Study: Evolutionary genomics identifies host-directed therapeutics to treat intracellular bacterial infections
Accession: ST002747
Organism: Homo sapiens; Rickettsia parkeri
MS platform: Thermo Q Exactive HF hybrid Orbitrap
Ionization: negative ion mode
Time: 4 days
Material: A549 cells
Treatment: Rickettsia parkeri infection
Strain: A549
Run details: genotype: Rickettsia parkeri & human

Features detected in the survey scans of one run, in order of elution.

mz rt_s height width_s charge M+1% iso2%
172.8677 87 6.0e5 9 - - -
192.9286 87 4.1e5 13 - - -
138.8600 87 4.0e5 3 - - -
84.9512 87 3.8e5 3 - - -
336.8587 87 3.7e5 6 1 12 29
128.8780 87 3.0e5 6 - - -
182.8964 87 2.7e5 18 - - -
291.0074 87 1.7e5 11 - - -
207.9186 87 1.7e5 8 - - -
144.9432 87 1.6e5 18 - - -
241.0105 87 1.6e5 8 - - -
349.8671 87 1.5e5 10 - - -
373.0105 87 1.2e5 11 - - -
96.9696 87 1.1e5 14 - - -
138.9068 87 1.1e5 16 - - -
386.8412 87 1.1e5 5 - - -
92.9199 87 1.1e5 15 - - -
109.0105 87 9.6e4 3 - - -
126.8809 87 4.5e5 8 - - -
140.9860 87 2.0e5 24 - - -
240.9108 87 2.0e5 10 - - -
308.9981 87 1.3e5 27 - - -
189.9315 88 2.6e5 10 - - -
228.0700 88 2.1e5 43 - - -
87.9253 88 1.6e5 13 - - -
339.8382 88 1.4e5 15 - - -
155.0349 88 1.2e5 5 - - -
112.9885 88 1.6e5 2 - - -
196.9103 88 9.6e4 4 - - -
258.9158 90 3.9e5 18 - - -
242.9284 90 1.5e5 5 - - -
83.0363 91 3.4e5 4 - - -
185.0430 91 2.9e5 5 - - -
216.9804 91 2.1e5 5 - - -
206.9516 91 1.2e5 5 - - -
326.9033 91 1.2e5 17 - - -
244.9254 91 9.7e4 5 - - -
175.0142 92 1.0e5 4 - - -
61.9882 92 1.1e6 7 - - -
134.0471 92 3.4e5 25 - - -
166.8330 93 2.1e5 15 - - -
161.8424 93 1.6e5 15 - - -
241.9205 93 1.5e5 5 - - -
227.0537 93 1.1e5 5 - - -
97.0659 93 7.4e5 5 1 6 -
259.8161 93 5.3e5 14 - - -
101.0244 93 3.5e5 11 - - -
299.9190 93 2.8e5 17 1 17 -
265.8509 93 2.2e5 10 - - -
283.9311 93 1.5e5 3 - - -
248.8871 93 1.1e5 16 - - -
284.9392 93 1.1e5 4 - - -
159.0662 94 1.2e6 4 1 7 -
116.9285 94 6.8e5 14 - - -
207.8367 94 6.1e5 8 - - -
102.9568 94 3.9e5 18 - - -
217.8654 94 2.0e5 9 - - -
94.9251 94 1.9e5 13 - - -
219.8453 94 1.9e5 9 - - -
180.9729 94 1.6e5 17 - - -
267.8479 94 1.4e5 9 - - -
299.8660 94 1.3e5 14 - - -
221.8423 94 1.2e5 10 - - -
315.8333 94 1.2e5 8 - - -
258.8188 94 1.2e5 11 - - -
253.8268 94 1.1e5 11 - - -
215.8684 95 3.2e5 8 - - -
99.0451 95 1.4e5 3 - - -
163.8973 95 1.3e5 9 - - -
143.0349 95 2.2e5 4 - - -
209.8338 95 1.8e5 11 - - -
297.8691 95 1.3e5 16 - - -
205.8396 96 6.5e5 11 - - -
83.0251 96 2.8e5 8 - - -
173.9261 96 1.9e5 15 - - -
104.9538 96 1.3e5 17 - - -
90.9883 96 2.0e5 8 - - -
112.9642 96 1.2e5 4 - - -
145.0505 97 2.7e5 12 - - -
92.9279 97 2.4e5 13 - - -
261.8924 97 1.1e5 17 - - -
158.8466 98 3.8e5 16 - - -
221.9028 98 2.6e5 15 - - -
113.0078 98 1.2e5 8 - - -
256.8219 98 1.1e5 13 - - -
160.8805 98 9.7e4 6 - - -
129.0557 99 1.1e6 9 - - -
84.9512 101 5.6e5 8 - - -
121.0294 101 5.4e5 8 - - -
299.0682 101 2.0e5 6 - - -
331.0056 101 1.1e5 6 - - -
129.0193 102 9.0e5 8 1 6 -
93.0458 102 2.5e5 12 - - -
267.0576 102 2.4e5 5 1 14 43
197.0931 102 2.4e5 8 - - -
91.0196 102 2.2e5 8 - - -
181.0481 102 1.8e5 2 - - -
90.9870 102 1.6e5 2 - - -
289.0394 102 1.5e5 6 - - -
115.0036 102 4.8e5 5 - - -
187.0611 103 2.4e5 8 - - -
171.0274 103 2.4e5 2 - - -
90.9883 103 1.9e5 3 - - -
91.0055 103 1.4e5 7 - - -
215.0925 103 1.2e5 5 - - -
202.9648 103 1.2e5 2 - - -
85.0295 103 1.1e5 8 - - -
112.9642 103 1.0e5 2 - - -
245.1029 104 1.3e5 11 - - -
227.9049 104 1.2e5 3 - - -
316.0583 104 9.9e4 6 - - -
112.9884 104 9.6e4 7 - - -
119.9468 104 3.1e5 5 - - -
115.0036 105 5.9e5 7 - - -
191.8550 105 5.5e5 5 - - -
143.8649 105 2.8e5 7 - - -
197.8897 105 2.3e5 7 - - -
90.9872 105 2.0e5 4 - - -
171.0662 105 1.4e5 7 - - -
167.9316 105 1.4e5 7 - - -
121.9439 105 1.2e5 6 - - -
209.0455 105 6.7e5 13 - - -
141.8679 105 4.8e5 6 - - -
185.8656 105 3.8e5 6 - - -
129.9756 107 5.1e5 32 - - -
91.0193 107 2.5e5 13 - - -
212.8846 107 1.0e6 34 - - -
207.9185 107 9.5e5 36 - - -
170.8840 107 4.4e5 33 - - -
124.8909 107 2.1e5 13 - - -
241.8325 108 3.4e5 2 - - -
90.9882 108 2.1e5 5 - - -
292.8963 109 1.3e5 28 - - -
103.9201 109 5.4e5 3 - - -
224.9087 110 9.5e5 32 - - -
103.9199 110 5.8e5 7 - - -
247.8922 110 4.3e5 29 - - -
241.8283 110 3.9e5 5 - - -
214.8210 110 2.1e5 9 - - -
216.8831 110 2.1e5 24 - - -
249.8920 111 1.3e5 27 - - -
214.8679 111 1.1e5 10 - - -
241.9674 111 4.0e5 10 - - -
509.0685 112 1.6e5 14 - - -
243.9692 112 1.0e5 7 - - -
333.8995 112 1.3e5 18 - - -
116.0352 113 1.7e5 41 - - -
103.9199 113 5.7e5 6 - - -
241.8334 113 3.5e5 5 - - -
241.9717 113 3.0e5 2 - - -
163.9287 113 2.0e5 34 - - -
616.2387 113 9.7e4 4 - - -
226.9090 113 2.2e5 30 - - -
209.9189 116 1.1e5 21 - - -
214.8921 116 1.1e5 7 - - -
241.9718 117 1.7e5 1 - - -
232.8586 119 2.3e5 29 - - -
343.0914 119 1.8e5 9 - - -
122.8939 119 6.4e5 33 - - -
214.8917 119 1.2e5 2 - - -
219.0871 119 1.1e5 4 - - -
247.0006 119 1.0e5 12 - - -
282.8410 119 3.4e5 18 - - -
166.0508 119 2.6e5 32 - - -
214.9385 119 2.1e5 12 - - -
166.8916 119 1.1e5 17 - - -
316.9092 120 2.4e5 17 - - -
284.8379 121 2.2e5 22 - - -
201.8020 121 5.8e5 44 - - -
214.8912 121 1.2e5 3 - - -
359.0780 122 9.8e5 6 1 13 -
249.9216 122 2.3e5 33 - - -
131.0348 122 1.9e5 4 - - -
241.8329 122 3.5e5 7 - - -
217.8774 122 1.3e5 29 - - -
221.8745 122 1.2e5 12 - - -
486.8771 123 9.6e4 14 - - -
147.0000 123 1.3e5 10 - - -
201.0768 124 1.7e5 6 - - -
132.8677 124 7.9e5 64 - - -
401.8989 124 3.4e5 17 - - -
193.8154 124 3.2e5 16 - - -
181.8374 124 2.5e5 18 - - -
182.0458 124 2.4e5 6 - - -
213.8831 124 1.6e5 16 - - -
101.0607 124 1.5e5 4 - - -
188.8946 124 1.3e5 29 - - -
184.0072 124 1.1e5 36 - - -
417.8729 124 1.0e5 12 - - -
215.8806 124 3.8e5 33 - - -
186.8975 124 3.3e5 33 - - -
179.8403 124 2.4e5 23 - - -
124.8909 124 2.1e5 20 - - -
146.9319 124 1.6e5 7 - - -
307.8893 124 1.3e5 3 - - -
305.8924 124 1.2e5 3 - - -
176.8368 124 1.1e5 18 - - -
147.9629 124 1.1e5 22 - - -
218.8759 124 1.0e5 9 - - -
269.9153 124 9.8e4 3 - - -
